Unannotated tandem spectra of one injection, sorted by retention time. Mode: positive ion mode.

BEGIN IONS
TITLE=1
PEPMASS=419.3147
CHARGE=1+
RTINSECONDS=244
85.093 3
127.087 23
148.980 3
199.086 100
265.151 2
275.061 29
293.141 9
320.191 8
389.313 23
401.230 62
402.252 2
END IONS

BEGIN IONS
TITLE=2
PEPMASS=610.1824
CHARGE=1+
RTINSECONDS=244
149.044 19
150.044 4
167.056 3
221.084 28
222.084 13
239.094 11
240.096 5
245.761 2
266.995 3
269.976 2
281.050 14
282.051 11
285.009 26
286.010 18
299.062 14
300.061 13
344.976 5
345.976 3
355.069 69
356.070 100
400.985 6
401.986 14
415.039 4
416.037 10
418.995 4
419.995 6
END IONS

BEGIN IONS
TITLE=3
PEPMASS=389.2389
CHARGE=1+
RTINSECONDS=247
185.152 6
199.142 17
243.139 12
274.175 2
288.219 100
300.174 2
314.216 6
357.240 7
END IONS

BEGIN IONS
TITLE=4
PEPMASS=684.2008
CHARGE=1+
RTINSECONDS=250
95.975 2
100.897 2
149.045 29
167.055 7
190.055 2
207.032 3
214.117 2
221.084 41
223.062 7
225.043 33
239.094 19
266.999 4
281.051 15
285.009 25
299.061 14
329.823 2
341.017 69
342.995 2
355.069 63
359.028 100
400.984 12
415.039 3
418.995 8
429.088 30
475.002 7
548.050 2
END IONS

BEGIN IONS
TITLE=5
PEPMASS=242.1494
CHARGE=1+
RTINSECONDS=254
88.123 5
98.129 7
100.134 22
127.067 19
128.150 17
130.052 47
137.977 4
141.086 53
153.094 100
155.182 4
157.168 6
163.098 10
168.116 6
171.193 4
173.152 13
184.084 8
185.238 11
189.242 10
196.808 9
198.047 14
199.248 31
200.184 14
206.185 20
207.193 4
210.121 41
214.152 8
224.139 88
225.220 74
END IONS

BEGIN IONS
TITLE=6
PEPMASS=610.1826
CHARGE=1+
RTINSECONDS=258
149.045 16
167.055 3
221.084 26
239.094 13
266.999 5
281.051 14
285.009 29
299.061 18
344.976 5
355.069 100
400.983 12
415.036 8
418.995 6
425.325 3
END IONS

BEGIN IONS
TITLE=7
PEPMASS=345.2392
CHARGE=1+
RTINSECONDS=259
116.070 97
117.074 52
118.075 26
130.085 4
159.113 3
160.116 3
199.144 9
200.147 11
201.160 76
202.163 95
203.165 100
345.240 46
END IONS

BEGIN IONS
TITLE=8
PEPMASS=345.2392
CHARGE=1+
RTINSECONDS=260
116.018 3
199.176 9
200.116 8
201.117 78
202.104 100
203.092 93
270.225 2
END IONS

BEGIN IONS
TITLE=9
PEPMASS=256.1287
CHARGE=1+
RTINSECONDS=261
100.129 6
110.147 36
114.135 4
115.095 4
142.091 6
169.139 5
170.113 3
178.940 3
182.180 3
183.151 4
185.143 12
194.241 8
196.070 13
198.212 9
199.190 7
207.015 4
211.177 12
212.198 6
213.146 4
214.120 3
215.042 6
220.751 5
224.084 62
228.260 6
229.140 5
237.263 5
238.183 100
239.165 44
END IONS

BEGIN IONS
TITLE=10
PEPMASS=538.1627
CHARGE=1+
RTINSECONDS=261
147.065 8
149.045 92
150.043 8
151.041 22
167.055 16
221.083 13
223.064 13
225.057 5
239.095 8
281.051 73
282.051 31
283.048 80
299.061 90
300.061 36
301.058 100
328.963 6
341.018 5
342.018 5
343.016 14
344.975 13
345.978 8
346.974 29
359.027 8
360.029 4
361.025 19
415.036 10
416.035 13
417.034 79
END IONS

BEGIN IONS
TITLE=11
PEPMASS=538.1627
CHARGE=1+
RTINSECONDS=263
281.015 9
282.082 4
282.989 12
504.181 2
505.144 36
519.901 5
521.109 100
END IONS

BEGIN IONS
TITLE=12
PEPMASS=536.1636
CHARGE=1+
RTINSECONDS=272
121.065 5
133.086 3
147.065 5
149.045 58
165.090 3
167.055 12
221.084 13
223.063 11
225.043 4
239.095 5
281.051 78
299.061 100
326.965 8
341.017 11
344.976 23
355.070 2
359.028 17
415.036 48
503.106 2
END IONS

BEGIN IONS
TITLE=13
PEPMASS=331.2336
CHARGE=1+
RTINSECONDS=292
185.131 100
187.169 10
199.110 20
252.990 4
256.200 11
END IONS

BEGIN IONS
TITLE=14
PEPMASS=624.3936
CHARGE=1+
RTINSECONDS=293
133.116 3
165.138 3
177.046 3
209.095 4
221.208 3
265.228 2
295.164 2
309.270 3
353.309 3
369.282 3
439.417 14
491.370 2
579.394 100
580.517 2
606.442 12
607.270 4
END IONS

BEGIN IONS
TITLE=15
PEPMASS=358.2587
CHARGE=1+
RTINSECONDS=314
81.083 5
85.057 11
95.070 5
115.014 10
116.074 5
135.148 5
137.160 28
145.048 8
155.126 48
161.110 7
179.205 8
197.112 13
215.254 5
227.221 3
245.119 8
246.156 12
253.229 4
254.149 3
277.285 7
281.252 10
288.135 4
295.187 37
299.221 52
300.157 3
313.136 100
317.881 3
340.295 24
341.171 26
END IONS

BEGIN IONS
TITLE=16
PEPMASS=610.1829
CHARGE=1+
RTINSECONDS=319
149.045 16
167.056 3
221.084 26
225.042 3
239.094 12
266.998 5
281.051 15
285.009 29
299.061 19
344.976 5
355.069 100
400.983 11
415.036 9
418.995 7
425.325 4
END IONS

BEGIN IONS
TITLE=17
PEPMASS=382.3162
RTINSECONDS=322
103.056 100
161.072 6
175.016 54
175.786 3
207.024 4
210.154 3
226.969 4
229.119 4
248.107 3
250.121 7
263.133 3
265.141 3
295.847 4
301.151 4
305.274 5
307.180 4
309.344 4
319.315 8
323.120 3
324.300 6
337.251 56
346.176 4
347.140 5
347.785 4
350.249 3
354.405 5
364.260 64
365.257 29
END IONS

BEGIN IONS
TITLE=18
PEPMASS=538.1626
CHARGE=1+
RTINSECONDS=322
147.066 6
149.045 86
150.043 12
151.041 23
167.055 16
174.148 6
221.084 15
223.065 10
224.063 4
225.056 5
239.095 6
281.051 67
282.051 36
283.048 76
299.061 91
300.061 41
301.058 100
328.964 9
341.014 5
343.014 14
344.975 10
345.976 9
346.973 30
347.289 6
359.029 8
361.026 18
416.033 15
417.034 90
END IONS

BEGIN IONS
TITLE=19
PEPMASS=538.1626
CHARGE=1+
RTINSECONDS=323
281.023 10
282.032 4
282.956 9
493.459 2
505.085 35
521.061 100
END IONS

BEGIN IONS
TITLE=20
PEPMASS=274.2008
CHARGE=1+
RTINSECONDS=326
116.049 5
128.055 15
137.025 4
155.169 2
173.144 71
177.011 4
187.002 3
188.021 3
196.168 5
197.124 7
201.001 3
203.017 100
211.114 28
214.077 7
215.106 3
216.092 10
216.933 4
229.164 73
230.181 3
231.177 6
233.132 3
233.922 3
238.171 3
239.222 14
242.191 12
256.165 26
257.171 73
END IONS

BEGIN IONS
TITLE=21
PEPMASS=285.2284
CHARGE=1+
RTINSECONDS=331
143.089 11
185.056 100
201.238 2
228.183 9
242.132 2
243.098 4
253.182 2
267.143 11
END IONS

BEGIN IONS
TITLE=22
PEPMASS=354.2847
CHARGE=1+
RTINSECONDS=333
103.051 100
175.061 76
267.138 5
309.284 15
319.317 3
336.366 17
337.262 36
END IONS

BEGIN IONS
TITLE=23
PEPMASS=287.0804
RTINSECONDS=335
144.176 2
177.035 100
177.823 5
187.148 6
188.948 2
201.053 3
202.199 3
222.999 4
226.178 5
241.139 2
242.059 8
243.106 6
245.234 6
255.198 2
269.296 40
270.327 13
END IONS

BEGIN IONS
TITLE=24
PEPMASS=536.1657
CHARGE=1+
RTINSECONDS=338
147.066 6
149.045 59
167.055 12
221.084 13
223.063 11
225.042 4
239.094 5
281.051 85
299.061 100
326.965 7
341.017 11
344.976 21
355.070 2
359.028 15
415.036 51
END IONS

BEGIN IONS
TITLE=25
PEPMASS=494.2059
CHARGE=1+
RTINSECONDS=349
123.024 6
131.013 10
167.131 4
171.111 4
181.161 5
203.080 4
229.204 6
243.160 4
293.279 5
306.361 5
353.411 4
363.240 5
395.334 4
405.293 4
431.324 27
433.678 5
436.230 7
441.268 4
445.938 5
449.162 100
449.875 6
450.480 7
453.115 4
459.060 7
462.382 12
476.180 54
476.823 9
477.447 13
END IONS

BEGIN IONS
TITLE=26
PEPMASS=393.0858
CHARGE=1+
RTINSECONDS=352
99.075 2
114.111 2
149.031 4
150.031 4
151.060 3
155.020 17
239.224 4
263.322 2
280.267 5
281.199 8
330.276 3
333.266 4
337.031 100
338.238 4
348.215 3
357.188 3
361.238 3
375.090 13
375.708 3
END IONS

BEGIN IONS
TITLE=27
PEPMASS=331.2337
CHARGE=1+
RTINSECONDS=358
176.937 2
185.064 100
185.847 4
187.077 9
199.075 21
253.034 15
254.949 7
256.236 12
271.173 5
286.269 2
313.268 8
314.144 2
END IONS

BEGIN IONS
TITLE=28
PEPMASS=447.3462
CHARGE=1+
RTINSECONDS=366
141.102 41
148.981 4
288.282 3
289.133 51
307.175 25
328.313 2
343.077 5
384.383 3
402.336 5
429.272 9
430.363 4
431.130 100
447.348 7
END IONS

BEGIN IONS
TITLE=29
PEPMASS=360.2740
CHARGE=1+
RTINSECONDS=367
85.011 39
103.087 3
127.074 3
144.956 48
146.041 3
163.069 11
181.137 22
191.190 3
197.236 5
199.225 17
225.268 4
229.266 4
237.275 3
279.223 10
283.148 52
284.181 3
286.150 4
297.243 46
299.977 4
301.194 100
302.291 9
315.156 76
317.260 4
319.864 3
325.224 4
328.756 4
342.116 16
343.180 21
END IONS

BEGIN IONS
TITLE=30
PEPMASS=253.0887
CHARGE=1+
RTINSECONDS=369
111.128 3
124.047 2
135.108 7
137.176 3
138.996 6
141.140 4
151.088 3
155.199 4
169.058 2
176.897 4
179.104 5
189.213 3
193.029 6
194.249 4
195.036 23
197.143 17
198.029 2
207.222 29
208.249 3
209.106 8
210.899 32
212.946 2
217.219 21
221.073 3
225.230 4
235.106 100
236.116 7
END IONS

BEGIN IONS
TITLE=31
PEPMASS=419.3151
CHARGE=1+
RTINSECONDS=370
127.038 50
148.960 18
167.014 7
198.119 2
265.310 10
274.318 10
275.131 100
289.171 2
293.186 30
298.050 2
303.237 3
356.180 14
359.071 5
361.127 9
373.330 4
374.195 20
375.029 5
383.153 8
384.043 2
387.293 3
401.279 35
402.286 13
END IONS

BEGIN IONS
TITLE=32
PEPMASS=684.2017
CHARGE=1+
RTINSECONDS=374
149.045 32
167.055 5
207.031 3
221.084 40
223.062 7
225.042 31
239.095 15
266.999 4
281.051 12
285.009 21
291.978 2
299.061 12
324.987 3
341.018 65
355.069 62
359.028 100
400.984 10
418.995 6
429.089 35
429.675 2
461.418 2
466.913 2
475.002 6
END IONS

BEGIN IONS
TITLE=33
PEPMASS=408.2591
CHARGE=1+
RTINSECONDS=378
95.098 3
97.094 6
99.092 10
101.086 4
113.068 7
123.039 11
137.064 5
141.048 4
156.988 9
274.065 3
278.137 14
287.168 3
288.701 5
295.234 11
329.168 4
333.252 4
334.286 8
344.149 3
345.100 41
345.940 5
350.151 4
362.161 5
363.212 100
364.042 4
376.209 4
378.193 5
390.214 73
391.328 17
END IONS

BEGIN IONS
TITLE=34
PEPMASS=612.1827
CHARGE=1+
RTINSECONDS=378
149.044 65
151.041 13
167.056 11
221.084 72
222.084 16
223.080 28
239.094 29
240.096 13
241.091 16
266.997 11
281.051 27
282.053 9
283.048 20
285.009 100
286.009 37
287.007 75
299.062 38
300.063 15
301.060 32
346.976 20
355.069 52
356.070 34
357.067 96
400.982 13
401.986 9
402.980 36
417.035 14
420.990 22
END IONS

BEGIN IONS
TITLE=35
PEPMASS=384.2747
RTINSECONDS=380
103.118 73
123.133 7
135.181 9
145.062 9
149.116 8
161.200 12
163.188 93
164.158 6
173.075 6
175.180 56
187.170 18
205.239 30
213.197 13
223.239 17
255.258 6
279.099 6
307.286 29
321.266 31
324.180 16
325.243 31
336.132 8
337.238 54
339.212 100
342.932 8
348.292 16
365.689 8
366.300 48
367.263 41
END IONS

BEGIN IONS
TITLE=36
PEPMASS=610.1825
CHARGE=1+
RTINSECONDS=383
149.045 15
167.055 2
221.084 29
225.042 2
239.094 14
266.999 5
281.051 15
285.009 28
299.061 20
344.976 4
355.069 100
400.984 11
415.036 10
418.995 6
425.325 4
489.055 2
END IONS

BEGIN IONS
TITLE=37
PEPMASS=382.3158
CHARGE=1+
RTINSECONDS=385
87.044 2
103.032 100
123.019 2
145.103 3
175.025 55
267.891 2
301.251 2
309.118 2
319.209 4
322.317 4
323.148 5
337.180 53
337.935 3
346.259 4
347.384 9
350.270 3
364.261 26
365.144 12
366.264 2
END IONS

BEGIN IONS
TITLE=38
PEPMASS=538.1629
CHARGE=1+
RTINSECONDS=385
147.066 6
149.045 90
150.043 12
151.041 27
167.055 16
169.052 5
221.085 11
223.065 10
223.075 9
225.058 6
281.051 68
282.051 28
283.048 80
299.061 83
300.062 33
301.058 100
328.962 9
341.016 6
343.014 13
344.975 13
345.976 8
346.973 27
359.030 8
360.029 5
361.026 21
415.037 10
416.036 8
417.034 77
END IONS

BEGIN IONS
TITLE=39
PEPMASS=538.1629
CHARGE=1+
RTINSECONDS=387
280.990 12
282.022 3
283.005 11
475.309 2
493.181 3
505.123 31
520.352 9
521.148 100
END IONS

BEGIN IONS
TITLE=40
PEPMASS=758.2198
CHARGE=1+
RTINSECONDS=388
99.969 4
127.947 5
147.065 6
149.045 69
167.055 21
184.073 36
221.084 54
225.042 25
227.157 6
239.095 18
270.875 6
281.050 87
285.008 10
287.095 5
299.061 100
338.240 5
341.018 51
344.976 18
355.068 44
359.028 75
379.774 6
400.071 5
415.036 62
429.086 14
495.565 6
END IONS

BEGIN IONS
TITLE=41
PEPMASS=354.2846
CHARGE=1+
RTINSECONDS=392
103.057 100
175.048 75
267.015 4
309.142 9
336.204 10
337.188 33
END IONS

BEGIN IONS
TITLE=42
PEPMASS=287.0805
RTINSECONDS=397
112.999 2
124.940 2
143.142 4
147.161 3
175.000 4
176.991 100
178.015 3
181.175 2
186.028 3
187.210 4
197.174 3
205.112 8
223.222 3
225.141 6
226.992 10
231.064 11
237.150 2
242.272 8
245.116 7
269.148 37
270.232 19
END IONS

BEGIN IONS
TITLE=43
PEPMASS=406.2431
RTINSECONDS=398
99.100 21
121.058 11
136.932 10
155.051 14
214.995 12
216.098 14
231.063 10
252.192 11
267.001 11
273.973 10
276.147 79
284.993 23
306.042 12
307.357 10
309.109 14
324.128 15
325.290 32
332.360 33
343.137 84
346.068 18
350.189 11
361.106 81
361.846 10
370.308 14
376.172 10
388.217 100
389.318 60
397.413 15
END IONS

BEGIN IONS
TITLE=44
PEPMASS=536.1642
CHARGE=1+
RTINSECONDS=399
147.066 5
149.045 57
167.055 12
221.084 12
223.063 12
225.043 4
239.095 6
281.051 84
299.062 100
326.966 7
341.018 10
344.976 24
355.069 3
359.028 15
415.036 45
503.107 2
END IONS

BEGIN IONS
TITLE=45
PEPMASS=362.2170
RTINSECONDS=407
99.076 9
127.110 10
151.077 7
153.062 6
169.035 10
207.047 6
226.268 7
232.118 81
257.080 7
270.326 19
278.709 10
281.129 21
299.252 50
300.334 13
302.151 15
302.841 8
304.148 14
305.164 11
314.963 10
317.273 76
318.102 8
320.753 15
327.290 9
330.041 9
344.297 99
345.192 100
347.272 7
354.310 6
END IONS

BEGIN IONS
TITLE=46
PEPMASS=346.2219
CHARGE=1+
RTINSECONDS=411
91.962 13
112.100 16
113.059 36
119.085 100
125.091 15
137.044 15
184.791 13
226.215 26
258.028 27
261.239 18
END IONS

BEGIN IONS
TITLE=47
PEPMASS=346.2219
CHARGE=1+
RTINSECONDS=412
113.055 53
119.125 4
123.045 4
125.057 3
165.067 3
169.099 2
187.837 2
191.201 2
216.207 7
226.743 3
229.168 2
230.141 2
237.114 2
251.253 2
258.172 4
265.218 7
267.016 3
269.243 3
283.288 12
286.076 8
287.161 3
299.335 3
301.095 100
302.070 16
302.759 2
318.229 4
328.290 23
329.320 36
END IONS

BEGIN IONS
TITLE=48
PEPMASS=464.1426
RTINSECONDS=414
99.084 2
123.067 3
260.199 3
334.248 6
383.256 3
401.310 8
419.318 34
420.342 4
429.065 2
446.221 14
447.152 100
448.204 2
END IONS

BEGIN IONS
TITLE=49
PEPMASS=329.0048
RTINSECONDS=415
174.938 12
176.957 6
250.930 52
252.938 100
253.712 2
261.084 5
268.130 3
269.179 3
273.145 4
283.186 9
284.188 8
293.113 2
311.095 16
312.169 3
END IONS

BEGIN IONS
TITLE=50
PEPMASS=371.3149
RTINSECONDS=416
111.095 7
128.960 33
146.984 26
195.069 6
241.230 29
258.137 2
259.160 100
269.276 4
295.074 3
311.144 5
312.865 2
326.306 9
329.040 25
330.111 5
336.293 2
343.248 3
353.273 13
354.205 5
355.096 77
356.080 3
END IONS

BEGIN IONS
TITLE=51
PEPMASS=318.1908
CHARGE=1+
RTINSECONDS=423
91.054 82
226.082 15
226.216 100
229.737 14
275.976 58
278.965 23
314.773 15
END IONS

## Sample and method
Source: Mus musculus
Mass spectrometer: LTQ Orbitrap Velos Pro
Preparation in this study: Lung homogenized in ammonium bicarbonate; MPLEx chloroform/methanol extraction, lipid (organic) phase analysed by LC-MS/MS on LTQ Orbitrap Velos Pro, positive mode.
Study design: Lipidomics of mouse lung after infection with wild-type or mutant H7N9 influenza virus, compared with mock inoculation. Lungs were collected at 1, 2, 4 and 7 days after infection with about 5 biological replicates per group.
Sample: material: lung; method: lipidomics LC-MS/MS positive mode, LTQ Orbitrap Velos Pro; time: 1 days
Project: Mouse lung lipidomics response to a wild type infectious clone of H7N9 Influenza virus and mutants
